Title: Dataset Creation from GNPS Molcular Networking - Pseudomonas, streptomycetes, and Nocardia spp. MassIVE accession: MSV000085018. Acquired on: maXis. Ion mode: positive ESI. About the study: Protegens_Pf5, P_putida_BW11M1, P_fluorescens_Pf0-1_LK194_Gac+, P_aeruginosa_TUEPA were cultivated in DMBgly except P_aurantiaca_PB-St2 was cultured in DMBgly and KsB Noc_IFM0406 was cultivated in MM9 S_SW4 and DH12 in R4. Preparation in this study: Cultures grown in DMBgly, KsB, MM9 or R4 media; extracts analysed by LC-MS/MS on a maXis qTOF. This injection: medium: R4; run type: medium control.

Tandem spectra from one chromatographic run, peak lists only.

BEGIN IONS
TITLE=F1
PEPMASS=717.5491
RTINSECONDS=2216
717.5508 100
715.5283 1
714.5244 1
713.5190 1
608.3954 1
607.3926 2
551.3301 2
495.2671 1
115.0872 1
END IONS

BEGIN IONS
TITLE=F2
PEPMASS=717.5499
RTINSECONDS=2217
717.5509 100
715.5278 1
714.5227 1
607.3918 1
551.3308 2
495.2665 1
115.0867 1
END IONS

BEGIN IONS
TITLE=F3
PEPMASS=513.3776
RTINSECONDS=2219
513.3787 100
511.3973 2
510.4999 1
470.3361 1
469.3312 3
434.3790 1
420.3612 1
406.3463 1
404.3136 2
393.3354 1
392.3326 3
348.1896 2
347.1872 8
346.1931 17
345.1900 86
344.1825 15
329.1745 1
327.1790 2
322.0010 1
321.0085 2
320.0066 11
318.0085 2
301.9961 3
295.2086 1
204.0889 2
174.1130 1
173.1194 1
172.1158 5
83.0602 1
END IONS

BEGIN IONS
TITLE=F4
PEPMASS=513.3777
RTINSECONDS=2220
513.3786 100
511.5091 1
511.3991 1
470.3340 2
469.3288 2
435.3841 1
434.3800 1
420.3630 1
404.3146 2
393.3366 2
392.3325 2
348.1923 1
347.1861 8
346.1939 16
345.1904 85
344.1823 15
329.1740 1
327.1814 2
322.0025 2
321.0083 1
320.0059 8
301.9955 2
295.2063 1
204.0887 2
172.1167 4
116.0525 1
98.9846 1
83.0604 2
END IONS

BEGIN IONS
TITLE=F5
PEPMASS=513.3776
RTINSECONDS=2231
513.3785 100
511.3982 18
510.5051 1
510.4233 1
420.3622 1
406.3476 1
393.3344 1
392.3336 1
348.1898 1
347.1864 7
346.1932 16
345.1900 79
344.1827 15
327.1799 1
322.0035 1
320.0062 5
301.9955 2
295.2079 1
204.0891 1
172.1158 2
98.9846 2
83.0607 4
END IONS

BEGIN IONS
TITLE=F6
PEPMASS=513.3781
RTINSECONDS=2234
513.3787 100
511.3983 41
510.5049 1
510.4210 1
470.3345 1
469.3302 1
434.3789 1
421.3663 1
420.3634 1
407.3512 1
406.3483 2
392.3326 1
348.1897 1
347.1876 7
346.1934 14
345.1902 75
344.1825 15
329.1736 1
327.1794 2
320.0059 3
301.9965 1
295.2074 1
172.1158 2
101.0712 1
83.0606 1
END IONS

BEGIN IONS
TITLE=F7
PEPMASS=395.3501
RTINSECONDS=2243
395.3506 100
393.3197 2
353.1728 1
322.2536 1
307.2309 1
229.1997 1
199.9654 1
95.0864 1
83.0863 1
81.0694 1
END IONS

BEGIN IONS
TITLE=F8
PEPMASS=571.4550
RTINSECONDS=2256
571.4561 100
569.4602 1
407.2100 1
406.2149 3
405.2116 12
404.2040 2
355.2292 2
240.1524 1
237.0230 3
101.0710 1
END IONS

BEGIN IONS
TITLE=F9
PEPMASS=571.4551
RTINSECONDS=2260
571.4558 100
569.4597 1
407.2101 1
406.2158 2
405.2115 12
404.2039 2
392.9763 1
355.2288 2
240.1523 1
237.0233 3
187.0401 1
101.0712 2
END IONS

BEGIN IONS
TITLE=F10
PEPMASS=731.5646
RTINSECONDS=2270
731.5661 100
729.5869 33
327.2328 1
END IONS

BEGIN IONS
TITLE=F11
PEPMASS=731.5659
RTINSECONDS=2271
731.5662 100
729.5870 34
89.0598 1
END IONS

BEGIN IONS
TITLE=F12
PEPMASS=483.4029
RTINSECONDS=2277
483.4033 100
447.3451 3
441.3160 1
319.1549 1
318.1617 2
317.1588 15
316.1503 1
268.1792 1
267.1762 10
240.1526 2
98.9881 1
END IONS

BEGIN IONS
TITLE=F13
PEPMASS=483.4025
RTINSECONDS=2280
483.4034 100
447.3459 2
319.1549 1
318.1620 2
317.1588 10
268.1800 1
267.1763 6
240.1524 1
END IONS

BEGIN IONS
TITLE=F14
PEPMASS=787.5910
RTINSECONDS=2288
787.5925 100
718.6059 1
717.6014 1
485.3457 1
447.3463 1
421.3495 1
409.3530 1
407.3357 2
405.3245 1
397.3515 1
395.3356 1
393.3197 1
355.2656 1
190.1525 1
189.1494 2
117.0905 1
73.0648 1
END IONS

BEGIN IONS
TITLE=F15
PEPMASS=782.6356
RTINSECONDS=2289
717.6025 3
261.2066 2
191.1549 2
190.1525 12
189.1491 100
145.1227 5
118.0952 2
117.0912 35
74.0683 2
73.0648 38
END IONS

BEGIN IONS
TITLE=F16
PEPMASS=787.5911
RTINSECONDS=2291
787.5925 100
718.6061 1
717.6023 1
409.3516 1
407.3352 1
397.3508 1
395.3347 1
190.1529 1
189.1491 2
117.0914 1
73.0648 1
END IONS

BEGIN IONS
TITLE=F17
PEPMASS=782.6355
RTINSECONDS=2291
717.6021 2
261.2070 2
191.1549 1
190.1528 13
189.1492 100
145.1228 6
118.0947 2
117.0914 34
74.0683 2
73.0649 36
END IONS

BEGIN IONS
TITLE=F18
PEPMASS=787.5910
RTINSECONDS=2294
787.5930 100
717.6011 1
407.3357 1
190.1532 1
189.1492 2
117.0914 1
73.0649 1
END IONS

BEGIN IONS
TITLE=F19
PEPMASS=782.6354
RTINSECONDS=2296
717.6027 2
261.2068 2
191.1543 1
190.1524 12
189.1492 100
145.1227 5
118.0949 2
117.0913 34
74.0682 2
73.0650 35
END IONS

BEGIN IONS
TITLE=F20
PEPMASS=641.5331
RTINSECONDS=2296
641.5344 100
133.0864 1
89.0600 2
85.1015 1
71.0856 1
END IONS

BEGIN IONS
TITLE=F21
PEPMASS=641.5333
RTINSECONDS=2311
641.5342 100
507.4039 1
133.0862 1
89.0600 2
85.1014 1
71.0856 1
END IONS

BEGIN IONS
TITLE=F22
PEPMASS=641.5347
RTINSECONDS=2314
641.5343 100
507.4037 1
89.0600 1
85.1013 1
END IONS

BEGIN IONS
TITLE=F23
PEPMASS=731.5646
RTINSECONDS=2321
731.5660 100
729.5851 2
729.5476 1
728.5822 1
600.4891 1
599.4873 1
453.3199 1
423.3659 1
421.3503 1
419.3342 1
371.3353 1
369.3936 1
368.3904 3
363.3029 1
352.3581 2
327.2343 1
133.0863 1
89.0601 1
END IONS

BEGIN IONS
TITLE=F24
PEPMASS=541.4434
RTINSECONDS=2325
541.4453 100
539.4300 12
327.2522 1
313.2363 2
299.2203 1
END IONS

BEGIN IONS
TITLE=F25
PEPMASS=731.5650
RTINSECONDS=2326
731.5663 100
729.5864 1
599.4876 1
423.3667 1
422.3794 1
421.3500 1
419.3360 1
368.3898 1
89.0603 1
END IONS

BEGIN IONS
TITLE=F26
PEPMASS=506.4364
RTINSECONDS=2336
504.4589 1
396.3545 5
395.3513 32
394.3478 100
341.1759 2
322.2528 1
283.2252 1
282.2227 4
263.2055 2
245.1945 2
113.0968 3
101.0713 3
95.0859 4
89.0598 1
END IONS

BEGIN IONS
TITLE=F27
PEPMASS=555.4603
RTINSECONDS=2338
555.4609 100
553.5550 1
553.4462 2
552.5504 1
485.3484 1
389.2169 2
388.2216 3
387.2184 14
386.2103 2
337.2354 2
317.1592 2
267.1764 2
250.1908 1
101.0711 2
END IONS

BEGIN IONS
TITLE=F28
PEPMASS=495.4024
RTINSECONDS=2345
495.4034 100
493.4614 1
492.4577 1
455.3336 1
327.2517 2
314.2397 1
313.2360 4
299.2203 2
101.0714 1
END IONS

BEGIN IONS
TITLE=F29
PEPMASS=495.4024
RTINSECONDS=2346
495.4032 100
492.4586 1
327.2512 1
313.2356 2
299.2202 1
101.0713 1
END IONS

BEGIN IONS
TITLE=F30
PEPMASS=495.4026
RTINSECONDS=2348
495.4034 100
327.2520 1
313.2365 1
299.2204 1
101.0710 1
END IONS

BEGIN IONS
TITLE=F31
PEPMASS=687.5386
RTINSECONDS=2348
687.5396 100
685.5605 6
305.2508 1
263.2052 1
END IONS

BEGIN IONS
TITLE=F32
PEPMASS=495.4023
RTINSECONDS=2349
495.4031 100
313.2356 1
END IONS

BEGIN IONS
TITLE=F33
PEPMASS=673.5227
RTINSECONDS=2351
673.5243 100
447.0421 1
339.3450 1
338.3424 5
321.3164 2
303.3051 1
263.2047 1
101.0713 1
END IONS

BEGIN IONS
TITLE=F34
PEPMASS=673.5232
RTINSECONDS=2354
673.5243 100
671.5456 1
447.0420 1
409.3660 1
368.3899 1
339.3459 2
338.3423 8
321.3165 3
303.3056 2
263.2050 1
101.0711 1
END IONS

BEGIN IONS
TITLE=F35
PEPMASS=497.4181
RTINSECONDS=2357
497.4185 100
495.4034 51
458.3417 1
269.2093 1
101.0709 1
END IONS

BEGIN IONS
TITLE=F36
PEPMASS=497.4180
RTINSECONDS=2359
497.4189 100
495.4035 28
269.2096 1
101.0713 1
END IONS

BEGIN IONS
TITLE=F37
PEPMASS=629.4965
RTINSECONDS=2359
629.4978 100
588.4319 1
560.4379 1
559.4346 1
101.0713 1
END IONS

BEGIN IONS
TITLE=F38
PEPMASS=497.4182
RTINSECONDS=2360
497.4188 100
495.4033 14
269.2094 1
101.0713 1
END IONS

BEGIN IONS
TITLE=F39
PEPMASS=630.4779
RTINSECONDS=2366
630.4799 100
628.5275 1
589.4354 1
588.4322 2
587.4263 1
465.2150 1
322.2535 1
101.0711 1
END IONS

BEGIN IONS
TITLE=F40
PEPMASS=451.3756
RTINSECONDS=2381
451.3766 100
449.3992 1
448.3948 2
424.3592 2
412.3496 2
411.3488 7
410.3518 34
409.3484 95
387.3676 3
385.3072 2
382.2737 1
380.4247 1
378.3144 2
364.2671 2
328.2257 2
327.2162 2
326.2130 6
310.2165 5
309.2081 3
308.2007 5
283.2258 2
280.1704 1
270.2126 4
269.2095 30
255.1938 2
254.2478 7
240.1527 2
227.2193 2
226.2173 6
212.2391 2
101.0717 1
88.0763 2
85.1019 3
71.0857 3
69.0697 2
69.0449 8
END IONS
